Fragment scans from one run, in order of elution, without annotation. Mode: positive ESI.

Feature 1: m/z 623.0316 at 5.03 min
#Peak m/z	Abundance
269.9233	0.052
287.9352	0.045
289.9311	0.085
290.9154	0.044
291.9263	0.051
329.9484	0.045
331.9442	0.154
333.9401	0.051
351.9511	0.105
353.9470	0.051
373.9564	0.055
393.9634	0.238
413.9709	0.149
415.9668	0.155
455.9827	0.215
457.9781	0.066
475.9901	0.241
477.9854	0.419
540.0036	1.000
541.0070	0.098
558.0154	0.346
623.0316	0.845

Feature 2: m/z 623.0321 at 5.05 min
#Peak m/z	Abundance
269.9229	0.052
287.9351	0.046
289.9314	0.082
290.9147	0.063
329.9480	0.051
331.9441	0.145
333.9402	0.046
351.9510	0.105
353.9473	0.051
373.9558	0.056
393.9637	0.259
395.9589	0.047
413.9701	0.158
415.9663	0.138
455.9821	0.214
457.9780	0.084
475.9897	0.263
477.9854	0.383
540.0039	1.000
541.0057	0.094
558.0150	0.337
623.0312	0.864

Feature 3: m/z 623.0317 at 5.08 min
#Peak m/z	Abundance
125.9661	0.049
269.9233	0.048
287.9355	0.043
289.9306	0.085
290.9143	0.045
329.9476	0.050
331.9442	0.147
351.9518	0.092
353.9474	0.057
373.9564	0.058
393.9637	0.258
413.9706	0.172
415.9660	0.143
455.9831	0.207
457.9790	0.069
475.9895	0.242
477.9850	0.380
478.9831	0.047
540.0035	1.000
541.0080	0.098
558.0145	0.316
623.0316	0.802

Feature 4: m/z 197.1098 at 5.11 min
#Peak m/z	Abundance
70.0322	0.285
92.9909	0.065
98.0309	0.542
98.9452	0.162
100.0460	0.138
116.9583	0.075
124.0863	0.368
127.0588	0.055
134.9697	0.070
141.1148	0.156
149.0811	0.084
150.9481	0.073
152.0827	0.060
153.0445	0.210
154.0507	1.000
169.1119	0.161
197.1092	0.222

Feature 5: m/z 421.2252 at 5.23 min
#Peak m/z	Abundance
130.9770	1.000
146.9581	0.177
148.9878	0.730
167.0034	0.131
221.0374	0.152
245.9244	0.184
247.9181	0.209
321.1385	0.270
331.9402	0.131
363.2505	0.141
393.9630	0.169
413.9697	0.249

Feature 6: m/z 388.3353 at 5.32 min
#Peak m/z	Abundance
70.0334	0.043
114.0643	0.128
130.9769	0.092
132.0764	0.667
148.9917	0.061
149.0219	0.117
167.0370	0.090
207.0144	0.115
223.0477	0.272
224.0462	0.048
225.0268	0.738
226.0300	0.148
227.0064	0.070
227.0231	0.069
281.0369	0.113
283.0135	0.074
283.2499	1.000
284.2528	0.177
299.0505	0.271
300.0509	0.101
301.0487	0.093
388.3352	0.128

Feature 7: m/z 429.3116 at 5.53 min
#Peak m/z	Abundance
309.2685	0.374
310.2716	0.068
429.3128	1.000

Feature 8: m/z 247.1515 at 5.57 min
#Peak m/z	Abundance
70.0303	0.073
98.0282	0.049
107.0321	0.054
120.0545	0.258
124.0614	1.000
126.0507	0.049
148.0689	0.092
153.0417	0.054
154.0510	0.168
165.0919	0.070
172.0911	0.102
189.0921	0.048

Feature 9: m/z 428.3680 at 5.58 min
#Peak m/z	Abundance
83.0559	0.039
113.0324	0.044
134.9691	0.038
309.2677	1.000
310.2705	0.315
311.2811	0.049
428.3676	0.040

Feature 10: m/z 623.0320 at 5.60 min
#Peak m/z	Abundance
125.9654	0.047
269.9240	0.058
287.9352	0.053
289.9307	0.096
290.9146	0.054
331.9433	0.148
333.9397	0.049
351.9516	0.099
353.9471	0.047
373.9555	0.053
393.9635	0.257
413.9709	0.145
415.9667	0.133
455.9830	0.210
457.9779	0.061
475.9898	0.244
477.9849	0.402
478.9832	0.049
540.0036	1.000
541.0067	0.092
558.0141	0.302
623.0309	0.840

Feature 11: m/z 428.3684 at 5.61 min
#Peak m/z	Abundance
147.0959	0.041
309.2677	1.000
310.2718	0.305
311.2863	0.066
428.3662	0.073

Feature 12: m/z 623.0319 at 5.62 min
#Peak m/z	Abundance
269.9242	0.071
287.9352	0.048
289.9314	0.085
290.9160	0.050
329.9487	0.046
331.9441	0.163
351.9506	0.107
353.9472	0.051
373.9594	0.050
393.9635	0.287
395.9590	0.045
413.9711	0.145
415.9666	0.149
455.9822	0.219
457.9794	0.074
475.9901	0.238
477.9853	0.384
478.9836	0.044
540.0045	1.000
541.0063	0.090
558.0150	0.331
623.0317	0.805

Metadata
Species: Propionibacterium sp.
Instrument: impact HD
Study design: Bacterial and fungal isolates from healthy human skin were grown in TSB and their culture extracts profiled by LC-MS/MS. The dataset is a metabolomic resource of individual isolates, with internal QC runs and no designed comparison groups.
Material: culture extract of skin isolate
Medium: TSB
Extract: SPE HLB, 100% MeOH elution
Setting: human skin isolate
Data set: Human Skin Microbiome Isolates
Keywords: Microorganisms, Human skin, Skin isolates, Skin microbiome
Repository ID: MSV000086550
